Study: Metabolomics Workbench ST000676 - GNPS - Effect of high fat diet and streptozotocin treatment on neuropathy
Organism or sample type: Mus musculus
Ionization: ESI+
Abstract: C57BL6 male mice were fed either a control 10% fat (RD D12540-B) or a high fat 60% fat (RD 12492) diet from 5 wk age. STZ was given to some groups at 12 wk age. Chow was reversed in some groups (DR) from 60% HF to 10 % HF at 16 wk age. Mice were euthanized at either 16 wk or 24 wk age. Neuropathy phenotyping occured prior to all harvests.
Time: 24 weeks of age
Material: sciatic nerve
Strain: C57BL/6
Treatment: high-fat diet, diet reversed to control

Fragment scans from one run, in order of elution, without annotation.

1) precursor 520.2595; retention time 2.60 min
strong (>30%): 377.090 433.156 503.232 520.267
medium (5-30%): 147.020 321.029 459.213
weak (<5%): 447.177 503.312

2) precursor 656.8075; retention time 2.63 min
strong (>30%): 583.249 637.307 639.312
medium (5-30%): 527.187 581.244 582.248 638.314 640.313 654.330 656.806

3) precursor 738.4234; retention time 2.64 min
strong (>30%): 738.421
medium (5-30%): 102.128 581.237 637.303
weak (<5%): 102.091 525.181 659.288

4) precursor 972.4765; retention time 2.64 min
strong (>30%): 637.305 654.332 972.481
medium (5-30%): 581.244 638.307

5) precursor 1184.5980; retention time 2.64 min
strong (>30%): 531.273 1184.599
medium (5-30%): 397.199 548.302 637.301

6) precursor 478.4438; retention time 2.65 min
strong (>30%): 88.113 478.443
medium (5-30%): 306.314 324.331 395.236 419.292 460.325 461.352
weak (<5%): 306.327 377.197 460.233 460.287 460.308 461.254

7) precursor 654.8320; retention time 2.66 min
strong (>30%): 581.241 637.304 638.309
medium (5-30%): 337.024 393.086 525.180 582.246
weak (<5%): 469.116

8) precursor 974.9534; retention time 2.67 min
strong (>30%): 637.303 659.285 974.957
medium (5-30%): 581.240 638.309 654.329 966.443
weak (<5%): 639.305 660.293

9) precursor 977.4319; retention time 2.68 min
strong (>30%): 659.284 977.435
medium (5-30%): 660.289

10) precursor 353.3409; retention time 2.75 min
strong (>30%): 308.295
medium (5-30%): 74.097 336.326

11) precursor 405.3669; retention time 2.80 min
strong (>30%): 405.368
medium (5-30%): 59.062
weak (<5%): 241.024 282.902 301.144 322.189 329.283 342.968 370.268 370.306 387.322 387.337 388.188 388.312

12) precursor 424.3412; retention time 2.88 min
strong (>30%): 407.318 424.346
medium (5-30%): 239.147 297.254 308.296 315.269 353.346 389.316
weak (<5%): 145.100 175.143 203.177 217.197 323.224 333.280
